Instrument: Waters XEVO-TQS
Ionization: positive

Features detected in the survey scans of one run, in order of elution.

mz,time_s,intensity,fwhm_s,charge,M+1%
138.740,562,5.2e7,8,-,-
154.942,562,5.2e7,8,-,-
141.750,562,5.1e7,8,-,-
138.869,562,5.0e7,8,-,-
183.439,562,5.0e7,8,-,-
138.804,562,5.0e7,8,-,-
141.814,562,4.9e7,8,-,-
142.135,562,4.9e7,8,-,-
142.199,562,4.8e7,8,-,-
138.676,562,4.7e7,6,-,-
139.253,562,4.5e7,6,-,-
147.450,562,4.4e7,14,-,-
138.548,562,4.0e7,6,-,-
141.686,562,4.0e7,8,-,-
141.558,562,3.9e7,8,-,-
138.612,562,3.8e7,8,-,-
142.263,562,3.7e7,8,-,-
155.262,562,3.7e7,8,-,-
137.844,562,3.6e7,6,-,-
137.908,562,3.6e7,8,-,-
137.972,562,3.5e7,8,-,-
145.529,562,3.4e7,14,-,-
139.317,562,3.4e7,8,-,-
182.414,562,3.3e7,8,-,-
138.100,562,3.3e7,6,-,-
141.494,562,3.3e7,8,-,-
137.780,562,3.2e7,8,-,-
138.036,562,3.2e7,8,-,-
138.164,562,3.2e7,8,-,-
145.977,562,3.2e7,14,-,-
154.558,562,3.1e7,8,-,-
329.048,562,3.1e7,6,-,-
137.652,562,3.1e7,6,-,-
288.005,562,3.0e7,6,-,-
328.920,562,2.9e7,6,-,-
146.361,562,2.9e7,14,-,-
146.169,562,2.9e7,10,-,-
145.849,562,2.9e7,10,-,-
137.716,562,2.8e7,8,-,-
138.484,562,2.8e7,6,-,-
329.113,562,2.8e7,6,-,-
328.792,562,2.7e7,6,-,-
142.327,562,2.7e7,8,-,-
146.041,562,2.7e7,10,-,-
328.984,562,2.7e7,8,-,-
146.105,562,2.7e7,10,-,-
138.228,562,2.7e7,8,-,-
287.813,562,2.7e7,6,-,-
145.657,562,2.7e7,8,-,-
145.913,562,2.6e7,14,-,-
146.233,562,2.6e7,10,-,-
287.685,562,2.6e7,6,-,-
145.785,562,2.5e7,14,-,-
138.292,562,2.5e7,8,-,-
287.621,562,2.5e7,8,-,-
139.381,562,2.4e7,8,-,-
329.177,562,2.4e7,6,-,-
145.721,562,2.3e7,10,-,-
137.588,562,2.3e7,8,-,-
141.430,562,2.3e7,8,-,-
140.021,562,2.3e7,8,-,-
140.213,562,2.2e7,8,-,-
183.503,562,2.2e7,8,-,-
139.957,562,2.1e7,8,-,-
140.149,562,2.1e7,8,-,-
145.593,562,2.0e7,10,-,-
140.085,562,2.0e7,8,-,-
137.524,562,2.0e7,6,-,-
146.297,562,2.0e7,10,-,-
139.829,562,1.9e7,8,-,-
138.420,562,1.9e7,8,-,-
97.819,562,1.9e7,8,-,-
97.947,562,1.8e7,8,-,-
181.902,562,1.8e7,6,-,-
139.637,562,1.8e7,8,-,-
139.701,562,1.8e7,8,-,-
139.765,562,1.8e7,8,-,-
183.951,562,1.8e7,6,-,-
183.759,562,1.7e7,8,-,-
97.691,562,1.7e7,8,-,-
144.312,562,1.7e7,8,-,-
139.445,562,1.7e7,8,-,-
140.277,562,1.7e7,8,-,-
184.015,562,1.7e7,8,-,-
98.011,562,1.7e7,8,-,-
147.514,562,1.7e7,10,-,-
98.075,562,1.7e7,8,-,-
181.966,562,1.7e7,6,-,-
97.883,562,1.6e7,8,-,-
138.356,562,1.6e7,8,-,-
183.823,562,1.6e7,8,-,-
142.391,562,1.6e7,8,-,-
97.627,562,1.5e7,8,-,-
97.755,562,1.5e7,8,-,-
184.207,562,1.4e7,8,-,-
183.631,562,1.4e7,8,-,-
139.509,562,1.4e7,8,-,-
183.887,562,1.4e7,8,-,-
180.877,562,1.4e7,8,-,-
148.218,562,1.4e7,8,-,-
184.079,562,1.3e7,8,-,-
147.834,562,1.3e7,8,-,-
148.090,562,1.2e7,8,-,-
147.706,562,1.2e7,8,-,-
98.267,562,1.2e7,8,-,-
329.369,562,1.2e7,10,-,-
148.026,562,1.2e7,8,-,-
148.154,562,1.2e7,8,-,-
148.282,562,1.1e7,8,-,-
180.941,562,1.1e7,8,-,-
155.070,564,4.8e7,8,-,-
155.006,564,4.8e7,8,-,-
154.878,564,4.6e7,8,-,-
155.134,564,4.5e7,8,-,-
154.750,564,4.4e7,8,-,-
154.814,564,4.4e7,8,-,-
155.198,564,3.9e7,8,-,-
141.622,564,3.8e7,8,-,-
154.686,564,3.8e7,8,-,-
154.622,564,3.8e7,8,-,-
167.045,564,3.1e7,8,-,-
166.917,564,3.1e7,8,-,-
166.853,564,2.9e7,8,-,-
155.326,564,2.8e7,8,-,-
166.981,564,2.7e7,8,-,-
167.173,564,2.6e7,8,-,-
167.237,564,2.6e7,8,-,-
166.789,564,2.6e7,8,-,-
167.109,564,2.5e7,8,-,-
166.725,564,2.5e7,8,-,-
154.494,564,2.4e7,8,-,-
166.661,564,2.4e7,8,-,-
113.829,564,2.2e7,6,-,-
166.597,564,2.1e7,8,-,-
167.301,564,2.1e7,8,-,-
125.933,564,2.1e7,8,-,-
139.893,564,2.1e7,8,-,-
113.957,564,2.0e7,8,-,-
125.869,564,2.0e7,8,-,-
114.021,564,1.9e7,8,-,-
125.997,564,1.9e7,14,-,-
167.365,564,1.9e7,8,-,-
114.213,564,1.8e7,6,-,-
126.253,564,1.8e7,14,-,-
166.533,564,1.8e7,8,-,-
125.805,564,1.8e7,8,-,-
126.061,564,1.7e7,8,-,-
126.125,564,1.7e7,14,-,-
113.765,564,1.7e7,6,-,-
125.612,564,1.7e7,8,-,-
139.573,564,1.6e7,8,-,-
98.139,564,1.6e7,8,-,-
125.740,564,1.6e7,8,-,-
97.563,564,1.6e7,8,-,-
113.637,564,1.6e7,6,-,-
126.189,564,1.5e7,12,-,-
125.676,564,1.5e7,8,-,-
98.203,564,1.4e7,8,-,-
166.469,564,1.4e7,8,-,-
113.893,564,1.4e7,8,-,-
125.548,564,1.2e7,8,-,-
114.277,564,1.2e7,6,-,-
147.642,564,1.0e7,8,-,-
177.803,568,6.7e6,6,-,-
338.205,570,1.1e7,8,-,-
338.269,570,1.0e7,8,-,-
338.141,570,8.5e6,8,-,-
338.461,570,8.2e6,10,-,-
338.653,570,7.5e6,10,-,-
337.820,570,6.1e6,14,-,-
235.819,570,5.0e6,8,-,-
226.982,570,4.8e6,14,-,-
235.627,570,4.7e6,8,-,-
236.011,570,4.6e6,8,-,-
223.717,570,4.5e6,14,-,-
235.947,570,4.4e6,8,-,-
178.380,570,3.8e6,16,-,-
227.367,570,3.4e6,8,-,-
226.854,570,3.3e6,12,-,-
371.051,570,3.1e6,12,-,-
150.011,570,2.4e6,8,-,-
99.548,570,2.3e6,16,-,-
193.748,570,2.2e6,20,-,-
194.709,572,4.2e6,10,-,-
194.645,572,3.7e6,14,-,-
195.093,572,3.5e6,14,-,-
223.781,574,4.5e6,14,-,-
194.005,576,2.6e6,27,-,-
149.755,576,2.1e6,14,-,-
111.972,578,4.6e6,14,-,-
112.228,578,4.3e6,18,-,-
199.448,578,3.4e6,12,-,-
281.346,580,2.1e6,14,-,-
153.021,582,3.5e6,16,-,-
127.662,582,2.4e6,16,-,-
150.075,582,2.2e6,18,-,-
149.883,582,2.0e6,18,-,-
141.046,582,1.8e6,12,-,-
111.011,584,1.4e7,10,-,-
111.075,584,1.4e7,10,-,-
111.267,584,1.2e7,10,-,-
111.139,584,1.1e7,10,-,-
110.947,584,1.1e7,12,-,-
111.396,584,1.0e7,10,-,-
111.331,584,1.0e7,10,-,-
111.203,584,1.0e7,8,-,-
110.755,584,9.8e6,16,-,-
110.691,584,8.6e6,12,-,-
110.883,584,8.5e6,12,-,-
111.460,584,6.6e6,10,-,-
110.563,584,6.3e6,12,-,-
111.716,584,4.9e6,18,-,-
111.652,584,3.3e6,12,-,-
112.356,584,2.9e6,18,-,-
113.125,584,2.7e6,18,-,-
142.006,584,2.7e6,16,-,-
112.292,584,2.5e6,14,-,-
113.317,584,2.1e6,16,-,-
125.740,584,1.9e6,14,-,-
110.819,586,8.9e6,10,-,-
126.893,586,3.0e6,10,-,-
179.020,586,1.9e6,22,-,-
117.671,586,1.8e6,14,-,-
142.711,588,2.9e6,12,-,-
127.598,588,2.0e6,10,-,-
86.868,590,6.1e6,8,-,-
87.380,590,4.9e6,14,-,-
138.997,590,2.3e6,18,-,-
141.814,590,2.2e6,14,-,-
126.189,590,2.1e6,8,-,-
101.277,590,2.0e6,16,-,-
188.497,590,1.8e6,16,-,-
142.327,590,1.7e6,12,-,-
129.135,592,3.4e6,20,-,-
